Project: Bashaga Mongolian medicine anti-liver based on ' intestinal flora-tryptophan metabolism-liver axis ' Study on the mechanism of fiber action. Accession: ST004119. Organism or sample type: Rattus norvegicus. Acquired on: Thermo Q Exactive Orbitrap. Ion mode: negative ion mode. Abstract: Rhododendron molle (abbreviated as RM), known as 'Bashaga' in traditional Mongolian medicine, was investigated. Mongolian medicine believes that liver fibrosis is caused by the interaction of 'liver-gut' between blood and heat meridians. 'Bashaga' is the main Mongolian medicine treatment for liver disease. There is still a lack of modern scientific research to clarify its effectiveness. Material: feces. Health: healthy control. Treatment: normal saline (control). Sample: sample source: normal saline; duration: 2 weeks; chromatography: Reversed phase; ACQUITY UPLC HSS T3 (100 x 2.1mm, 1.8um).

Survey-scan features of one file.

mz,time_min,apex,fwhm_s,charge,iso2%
132.899,11.38,1.3e6,21,-,-
116.927,11.41,1.6e7,26,-,-
381.174,11.41,9.4e6,9,1,2
144.922,11.41,8.6e6,94,1,3
100.932,11.41,6.2e6,45,-,-
132.922,11.41,1.9e6,49,-,-
466.151,11.41,1.7e6,6,1,-
145.923,11.41,1.0e6,94,1,-
101.932,11.41,9.0e5,45,-,-
165.018,11.41,5.0e5,38,1,-
379.179,11.41,5.0e5,6,-,-
115.919,11.45,4.0e7,53,-,-
116.920,11.45,4.7e6,60,1,-
311.169,11.52,3.2e6,28,1,2
425.364,11.52,5.0e5,13,1,-
161.913,11.55,3.6e6,21,-,-
234.820,11.55,1.4e6,43,-,-
236.817,11.55,5.3e5,43,-,-
325.184,11.55,4.7e5,51,1,-
200.858,11.66,2.6e6,34,-,-
497.258,11.70,1.0e6,11,1,-
201.858,11.70,5.5e5,34,-,-
105.959,11.77,6.3e5,28,-,-
161.913,11.87,3.3e6,17,-,-
532.925,11.87,6.7e5,17,1,33
243.899,11.98,2.0e7,60,1,39
231.943,11.98,1.9e6,82,-,-
401.899,11.98,1.8e6,79,-,-
486.876,11.98,1.4e6,77,-,-
247.892,11.98,1.0e6,60,1,25
316.921,11.98,8.7e5,82,-,-
481.299,12.02,8.7e5,19,1,4
135.970,12.05,2.2e6,21,1,-
105.959,12.12,1.3e6,21,-,-
297.243,12.16,6.7e5,11,1,-
135.970,12.34,2.9e6,28,-,-
161.913,12.34,2.9e6,17,-,-
105.959,12.34,1.6e6,19,1,-
141.923,12.34,1.5e6,24,-,-
113.925,12.34,9.8e5,13,-,-
149.993,12.38,5.6e6,47,1,-
571.854,12.38,1.1e6,73,-,-
656.831,12.38,6.4e5,69,-,-
741.809,12.38,4.3e5,67,-,-
105.959,12.41,1.3e6,22,1,-
421.227,12.41,4.5e5,13,1,-
293.179,12.52,7.1e5,17,1,-
161.913,12.70,3.4e6,26,-,-
484.834,12.70,6.1e5,30,1,-
399.856,12.73,4.8e5,30,1,-
132.922,12.80,1.3e6,15,-,-
234.819,12.84,1.2e6,28,-,-
